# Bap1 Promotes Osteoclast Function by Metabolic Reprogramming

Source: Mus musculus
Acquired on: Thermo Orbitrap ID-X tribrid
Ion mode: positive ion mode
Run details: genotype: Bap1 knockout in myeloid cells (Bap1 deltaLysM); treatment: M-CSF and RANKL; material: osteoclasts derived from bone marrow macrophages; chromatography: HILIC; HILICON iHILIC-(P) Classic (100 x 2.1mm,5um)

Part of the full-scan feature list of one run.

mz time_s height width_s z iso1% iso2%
245.148 624 3.4e3 12 - - -
738.940 624 2.5e3 12 - - -
84.081 626 1.0e5 8 - - -
244.140 626 1.3e4 13 - - -
164.007 626 1.0e4 33 - - -
252.940 626 6.5e3 63 - - -
441.271 626 4.3e3 35 - - -
345.046 626 3.9e3 12 - - -
271.151 626 3.6e3 12 - - -
125.096 626 3.6e3 15 - - -
148.110 626 3.0e3 8 - - -
345.059 628 2.2e4 12 - - -
521.023 628 1.7e4 13 - - -
499.041 628 1.7e4 13 - - -
367.041 628 1.5e4 13 - - -
173.478 628 1.4e4 27 - - -
543.005 628 9.7e3 13 - - -
191.077 628 9.1e3 13 - - -
444.380 628 8.3e3 84 - - -
133.063 628 8.2e3 19 - - -
696.986 628 7.3e3 12 - - -
389.023 628 6.5e3 13 - - -
544.968 628 6.4e3 12 - - -
718.968 628 6.3e3 13 - - -
262.238 628 6.1e3 177 - - -
323.077 628 6.0e3 13 - - -
270.148 628 5.6e3 50 - - -
147.116 628 5.4e3 8 - - -
127.061 628 4.0e3 88 - - -
522.986 628 3.4e3 12 - - -
134.118 628 3.1e3 17 - - -
542.992 628 3.1e3 8 - - -
564.986 628 2.6e3 8 - - -
209.165 628 2.2e3 13 - - -
162.009 630 2.1e4 33 - - -
405.026 630 6.8e3 12 - - -
124.040 630 3.4e3 56 - - -
193.108 630 3.2e3 13 - - -
176.976 630 2.5e3 17 - - -
400.658 632 7.2e3 25 - - -
675.004 632 5.1e3 13 - - -
88.051 632 3.1e3 12 - - -
115.087 633 1.4e5 13 - - -
111.080 633 4.2e3 13 - - -
71.060 633 4.2e3 27 - - -
105.954 633 3.5e3 13 - - -
219.994 633 3.5e3 15 - - -
214.927 633 3.2e3 12 - - -
146.980 635 1.4e5 19 - - -
158.092 635 2.5e4 8 - - -
250.941 635 5.9e3 67 - - -
410.041 635 3.4e3 15 - - -
131.082 637 7.9e3 60 - - -
168.102 637 3.9e3 25 - - -
106.086 637 2.8e3 23 - - -
550.993 639 5.6e3 15 - - -
417.029 639 5.4e3 17 - - -
177.975 639 5.0e3 113 - - -
155.093 639 4.9e3 29 - - -
172.097 639 4.7e3 36 - - -
147.055 639 3.3e3 42 - - -
158.092 641 1.5e5 12 1 6 -
130.098 641 8.7e4 13 - - -
175.115 641 5.6e4 10 - - -
175.114 641 4.5e4 10 - - -
132.077 641 3.1e4 12 - - -
175.125 641 2.4e4 12 - - -
219.083 641 1.9e4 13 - - -
175.126 641 1.7e4 12 - - -
373.065 641 1.5e4 13 - - -
70.065 641 1.5e4 17 - - -
157.108 641 1.0e4 13 - - -
175.129 641 9.6e3 8 - - -
194.085 641 9.6e3 75 - - -
549.029 641 7.0e3 12 - - -
572.974 641 6.3e3 10 - - -
373.053 641 5.9e3 10 - - -
116.082 641 5.6e3 56 - - -
376.893 641 5.6e3 44 - - -
127.098 641 5.3e3 21 - - -
179.093 641 4.9e3 40 - - -
193.134 641 4.6e3 67 - - -
162.113 641 4.5e3 8 - - -
135.055 641 3.9e3 36 - - -
709.933 641 3.7e3 27 - - -
102.129 641 3.6e3 10 - - -
85.040 641 3.5e3 104 - - -
180.075 641 3.4e3 17 - - -
123.055 643 1.5e5 15 - - -
116.071 643 7.9e4 15 1 6 -
176.116 643 7.7e4 12 1 9 -
102.128 643 5.5e4 19 - - -
99.055 643 4.3e4 329 - - -
197.101 643 3.7e4 13 - - -
175.123 643 3.4e4 13 - - -
112.087 643 1.5e4 36 - - -
114.103 643 1.4e4 13 - - -
191.104 643 1.0e4 197 - - -
185.092 643 7.8e3 15 - - -
571.011 643 6.7e3 15 - - -
